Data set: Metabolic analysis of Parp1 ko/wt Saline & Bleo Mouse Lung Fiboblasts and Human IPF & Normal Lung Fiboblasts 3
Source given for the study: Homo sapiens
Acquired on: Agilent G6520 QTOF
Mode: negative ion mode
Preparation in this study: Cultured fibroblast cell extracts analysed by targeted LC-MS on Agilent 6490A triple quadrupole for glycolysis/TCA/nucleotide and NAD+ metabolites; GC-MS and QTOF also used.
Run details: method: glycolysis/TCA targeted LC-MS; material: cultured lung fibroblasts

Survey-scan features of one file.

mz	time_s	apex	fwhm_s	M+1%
151.054	351	6.4e2	6	-
235.177	352	1.0e3	41	-
269.245	352	7.0e2	31	-
340.989	352	6.2e2	6	-
232.923	352	5.7e2	28	-
885.544	352	5.5e2	19	-
378.089	353	8.9e2	30	-
187.095	353	5.2e2	36	-
181.004	354	6.4e2	40	-
142.020	354	6.3e2	30	-
968.991	354	5.9e2	11	-
183.007	355	6.4e2	7	-
130.089	357	7.4e2	11	-
603.963	357	6.4e2	6	-
192.958	357	5.9e2	12	-
274.048	358	8.7e2	11	-
481.960	359	5.6e2	23	-
209.071	359	5.5e2	11	-
387.012	359	5.3e2	17	-
147.084	359	5.3e2	10	-
198.070	360	8.4e2	33	-
115.040	360	5.4e2	41	-
211.064	360	5.1e2	8	-
262.059	361	7.4e2	27	-
350.030	361	6.4e2	10	-
367.999	361	5.3e2	6	-
221.120	361	5.1e2	20	-
603.953	362	7.5e2	12	-
161.042	362	6.1e2	17	-
225.077	362	5.7e2	20	-
174.991	365	9.6e2	60	-
417.067	365	5.7e2	9	-
441.938	365	5.1e2	8	-
152.935	366	5.8e2	9	-
168.041	367	8.0e2	22	-
201.034	367	5.5e2	7	-
345.088	368	6.8e2	29	-
429.004	369	5.1e2	13	-
242.218	370	8.3e2	33	-
357.930	370	8.1e2	26	-
380.989	370	5.1e2	12	-
1005.005	370	5.0e2	5	-
469.941	371	8.0e2	5	-
350.027	371	6.6e2	10	-
634.183	371	5.5e2	19	-
201.039	371	5.5e2	5	-
158.122	372	5.2e2	8	-
305.021	373	1.0e3	25	-
157.086	373	6.5e2	28	-
110.898	373	5.7e2	25	-
242.171	374	1.2e3	10	-
884.005	374	6.8e2	48	-
1080.009	374	5.2e2	46	-
607.130	374	5.1e2	37	-
345.009	374	5.1e2	13	-
368.000	375	1.0e3	21	-
340.993	376	6.7e2	6	-
263.052	377	1.2e3	37	-
271.086	378	6.9e2	25	-
623.105	378	6.5e2	32	-
209.067	378	6.1e2	24	-
161.042	378	5.1e2	13	-
549.174	379	1.1e3	30	-
603.958	379	9.5e2	57	-
350.031	379	8.8e2	15	-
481.962	379	7.5e2	21	-
199.171	379	7.4e2	21	-
262.061	379	6.2e2	23	-
882.996	379	5.3e2	32	-
423.965	379	5.2e2	40	-
256.094	380	7.9e2	11	-
197.022	380	5.8e2	29	-
398.116	380	5.5e2	30	-
225.080	380	5.0e2	11	-
150.934	381	1.0e3	47	-
168.043	381	9.5e2	21	-
305.249	381	9.4e2	17	-
1036.064	381	5.2e2	34	-
756.989	381	5.0e2	35	-
1006.981	381	4.9e2	71	-
94.924	382	8.9e2	43	-
223.025	383	8.3e2	8	-
425.960	383	5.7e2	38	-
199.168	384	6.9e2	13	-
274.052	386	9.6e2	69	-
935.964	386	8.2e2	10	-
387.015	386	8.0e2	52	-
350.027	386	7.8e2	8	-
151.051	386	6.8e2	25	-
352.027	386	5.5e2	24	-
150.040	387	9.1e2	17	-
357.931	387	8.7e2	38	-
174.991	387	8.4e2	15	-
1043.046	387	5.3e2	11	-
692.975	387	5.2e2	43	-
305.023	389	1.2e3	14	-
757.981	389	6.1e2	46	-
858.968	389	6.0e2	16	-
1005.001	389	5.0e2	14	-
108.901	390	6.7e2	42	-
417.075	390	6.7e2	13	-
340.996	391	7.1e2	16	-
282.250	391	5.3e2	33	-
481.955	391	5.2e2	18	-
299.003	392	9.8e2	36	-
113.022	392	9.0e2	11	-
333.205	392	6.5e2	19	-
177.042	392	6.4e2	8	-
279.234	392	6.0e2	12	-
368.000	394	9.3e2	13	-
725.523	394	5.3e2	47	-
379.247	395	9.1e2	18	-
1008.012	396	8.6e2	17	-
211.063	396	6.4e2	38	-
330.190	396	6.1e2	17	-
417.071	396	6.1e2	11	-
199.171	396	5.9e2	9	-
1007.998	397	1.1e3	47	-
597.302	397	1.0e3	19	-
152.933	397	7.6e2	36	-
989.001	397	6.1e2	9	-
357.926	398	8.6e2	15	-
262.060	398	5.1e2	21	-
265.005	398	5.0e2	15	-
882.017	399	5.1e2	30	-
345.010	399	4.9e2	15	-
174.993	402	1.1e3	8	-
235.179	402	1.0e3	43	-
274.052	402	8.6e2	20	-
293.071	403	8.5e2	7	-
215.031	404	9.0e2	10	-
176.042	405	1.1e3	11	-
213.109	405	7.0e2	12	-
248.041	406	1.1e3	34	-
185.154	406	5.5e2	17	-
347.007	407	1.0e3	17	-
179.056	408	6.3e2	14	-
345.090	409	6.2e2	21	-
187.099	409	5.5e2	12	-
968.992	410	8.1e2	69	-
299.000	411	8.7e2	17	-
116.073	411	6.3e2	47	-
340.989	411	6.2e2	4	-
154.947	412	9.4e2	13	-
279.231	412	8.9e2	10	-
137.023	412	7.5e2	10	-
269.247	412	7.2e2	8	-
213.113	412	5.7e2	8	-
156.992	413	8.7e2	7	-
862.562	413	4.9e2	18	-
171.004	414	6.8e2	15	-
209.067	414	6.2e2	33	-
908.456	415	5.0e2	34	-
129.091	416	1.2e3	88	-
225.084	416	6.5e2	28	-
345.007	417	6.6e2	5	-
220.119	417	5.8e2	17	-
249.973	417	5.4e2	10	-
780.023	418	1.2e3	13	-
305.018	419	1.1e3	34	-
199.169	419	6.2e2	29	-
347.010	420	8.5e2	18	-
152.936	420	7.3e2	15	-
225.079	420	5.3e2	13	-
832.512	421	1.1e3	26	62
298.998	421	9.8e2	10	-
233.119	421	6.5e2	9	-
414.212	422	9.3e2	17	-
142.020	422	7.8e2	19	-
158.125	424	5.4e2	7	-
1007.999	425	1.1e3	17	-
603.962	425	7.6e2	22	-
151.049	425	7.4e2	33	-
279.234	425	7.2e2	13	-
317.113	425	5.9e2	13	-
345.013	425	5.7e2	11	-
757.979	425	5.7e2	23	-
1080.010	425	5.4e2	59	-
909.053	425	5.2e2	40	-
152.931	426	7.4e2	11	-
177.041	426	7.0e2	19	-
994.028	426	6.9e2	133	-
279.229	426	5.9e2	13	-
1005.009	426	5.1e2	41	-
345.084	426	5.0e2	11	-
840.566	428	1.0e3	33	33
1036.069	429	5.5e2	28	-
130.051	431	1.0e3	22	-
299.003	431	9.5e2	14	-
347.005	431	7.8e2	5	-
158.081	431	5.6e2	25	-
235.177	432	1.0e3	11	-
353.227	433	9.8e2	22	-
156.989	434	9.4e2	14	-
294.070	434	9.2e2	8	-
138.017	434	6.3e2	9	-
177.038	434	6.0e2	24	-
263.051	435	9.5e2	23	-
293.179	435	6.1e2	21	-
286.099	435	5.0e2	12	-
183.005	437	9.6e2	23	-
1034.988	437	7.3e2	98	-
242.173	437	6.2e2	14	-
347.012	438	7.3e2	35	-
303.232	438	6.8e2	50	-
387.015	438	5.4e2	23	-
199.169	438	5.2e2	7	-
349.197	439	5.2e2	8	-
171.101	440	1.1e3	107	-
709.940	440	7.3e2	27	-
391.206	440	6.5e2	25	-
1036.066	440	6.0e2	43	-
429.009	440	5.0e2	9	-
999.017	441	1.2e3	29	-
1046.006	441	9.7e2	168	-
828.988	441	9.4e2	13	-
223.021	441	9.4e2	25	-
357.929	441	9.1e2	52	-
785.974	441	8.4e2	9	-
593.980	441	7.5e2	10	-
151.051	441	7.3e2	33	-
481.966	441	7.1e2	16	-
969.003	441	7.0e2	35	-
884.004	441	6.4e2	94	-
840.005	441	6.0e2	29	-
582.958	441	5.3e2	6	-
1009.015	441	5.1e2	20	-
388.192	442	6.0e2	5	-
815.557	442	5.4e2	22	-
707.993	442	5.0e2	10	-
208.070	443	1.0e3	17	-
130.086	443	9.8e2	31	-
235.178	443	9.0e2	28	-
156.996	443	8.7e2	9	-
94.924	443	7.2e2	111	-
92.927	444	1.1e3	32	-
784.511	445	1.2e3	20	39
199.167	445	7.5e2	33	-
183.009	445	6.5e2	10	-
693.970	446	1.0e3	60	-
299.001	446	9.4e2	39	-
181.007	446	5.8e2	18	-
248.042	447	1.1e3	49	-
263.054	448	8.7e2	18	-
269.245	448	7.8e2	52	-
279.231	448	5.5e2	12	-
1008.005	449	1.0e3	36	-
305.246	450	6.0e2	24	-
345.085	452	5.2e2	15	-
311.169	453	1.0e3	95	-
177.036	453	6.2e2	12	-
353.231	454	6.0e2	7	-
108.901	454	5.3e2	17	-
242.172	456	6.0e2	11	-
421.217	458	9.8e2	20	-
152.934	458	8.5e2	35	-
384.245	458	7.0e2	16	-
209.070	458	6.0e2	43	-
279.231	459	5.9e2	7	-
113.021	460	7.3e2	17	-
725.526	460	5.0e2	33	-
274.050	461	8.6e2	13	-
271.084	461	8.2e2	25	-
345.012	461	6.3e2	6	-
484.115	462	9.9e2	20	-
785.977	462	6.9e2	8	-
420.223	462	6.5e2	24	-
187.095	462	5.2e2	7	-
762.518	463	1.0e3	29	-
796.023	463	1.0e3	45	-
868.005	463	5.1e2	18	-
858.972	463	5.0e2	49	-
353.225	464	5.2e2	9	-
250.038	465	5.1e2	22	-
121.033	466	1.0e3	15	-
839.552	467	5.6e2	16	-
223.020	468	9.8e2	21	-
129.092	468	8.1e2	11	-
118.971	468	5.0e2	8	-
347.007	469	1.1e3	11	-
263.054	469	1.0e3	17	-
201.038	469	6.9e2	13	-
150.935	469	6.9e2	20	-
340.995	469	6.8e2	8	-
960.979	469	6.1e2	9	-
262.064	469	5.5e2	23	-
116.071	469	5.2e2	11	-
316.115	470	9.4e2	12	-
183.004	470	9.4e2	67	-
199.167	470	6.5e2	11	-
994.019	470	6.1e2	6	-
469.944	470	5.9e2	43	-
1005.010	470	5.7e2	78	-
197.060	470	5.0e2	7	-
593.975	471	6.2e2	25	-
994.034	473	5.7e2	17	-
187.097	473	5.3e2	41	-
213.181	473	5.1e2	10	-
345.086	474	6.6e2	10	-
209.071	474	6.1e2	19	-
735.490	474	5.4e2	11	-
981.595	474	4.9e2	11	-
177.034	475	5.1e2	8	-
248.042	476	1.2e3	24	-
235.177	476	9.2e2	18	-
303.230	476	6.4e2	29	-
130.084	476	5.9e2	12	-
211.065	476	5.6e2	25	-
1008.005	477	1.1e3	70	-
387.018	477	7.8e2	25	-
734.492	477	6.8e2	23	-
837.546	477	6.4e2	36	-
982.316	477	6.1e2	7	-
118.967	477	5.3e2	9	-
208.934	478	8.2e2	39	-
305.245	478	7.7e2	17	-
174.987	478	7.1e2	18	-
481.965	478	6.0e2	31	-
423.090	478	5.8e2	26	-
274.048	479	9.6e2	16	-
316.114	479	9.4e2	31	-
279.230	479	7.6e2	16	-
249.974	479	5.3e2	20	-
758.488	479	5.0e2	15	-
984.987	480	5.8e2	15	-
156.989	481	1.1e3	53	-
858.975	481	5.6e2	12	-
866.010	481	5.1e2	18	-
199.170	482	6.5e2	13	-
292.072	483	7.6e2	18	-
116.069	483	5.4e2	15	-
201.037	483	5.1e2	12	-
347.007	485	8.8e2	13	-
994.025	485	7.9e2	24	-
340.993	485	6.4e2	12	-
828.986	485	6.0e2	54	-
969.008	485	6.0e2	9	-
242.175	486	1.2e3	25	-
142.018	486	6.8e2	35	-
417.070	487	8.5e2	60	-
113.018	487	6.0e2	22	-
150.937	487	5.6e2	9	-
242.081	488	9.2e2	9	-
130.088	488	8.8e2	27	-
209.064	488	6.3e2	5	-
303.234	488	5.3e2	12	-
211.061	488	5.2e2	19	-
316.060	488	5.2e2	35	-
235.181	489	8.2e2	12	-
174.991	491	9.3e2	40	-
152.935	491	6.8e2	52	-
271.085	491	5.9e2	17	-
1036.064	491	5.7e2	30	-
225.080	492	5.8e2	9	-
138.019	493	5.4e2	17	-
1008.011	494	9.0e2	9	-
311.165	495	9.2e2	11	-
269.246	495	7.4e2	10	-
192.066	495	7.4e2	24	-
515.281	495	5.7e2	17	-
345.012	496	5.8e2	9	-
258.918	496	5.6e2	16	-
286.103	496	5.0e2	28	-
235.178	497	8.9e2	12	-
151.053	497	6.2e2	9	-
357.929	498	6.6e2	21	-
192.959	498	5.5e2	22	-
130.085	499	7.9e2	8	-
303.235	499	6.4e2	8	-
209.068	499	5.3e2	11	-
305.024	500	1.0e3	6	-
389.205	500	9.7e2	21	-
121.032	502	1.2e3	82	-
154.945	502	1.1e3	149	-
136.932	502	5.0e2	15	-
223.018	503	8.8e2	15	-
303.230	504	7.2e2	20	-
345.007	504	7.1e2	9	-
115.039	504	6.3e2	17	-
150.934	504	5.8e2	22	-
994.040	504	5.5e2	7	-
293.175	504	5.0e2	14	-
158.081	505	7.3e2	25	-
208.933	505	7.2e2	36	-
311.171	505	6.3e2	13	-
276.050	505	5.4e2	34	-
113.021	505	5.3e2	37	-
353.231	506	1.1e3	20	-
345.088	506	8.4e2	53	-
181.005	507	5.7e2	11	-
299.001	508	9.2e2	23	-
177.040	509	6.7e2	55	-
201.036	509	5.1e2	17	-
274.051	510	1.1e3	68	-
994.020	511	7.3e2	15	-
211.065	511	6.3e2	16	-
192.958	511	5.6e2	10	-
213.181	511	5.3e2	9	-
253.214	512	1.1e3	14	-
935.970	512	8.3e2	6	-
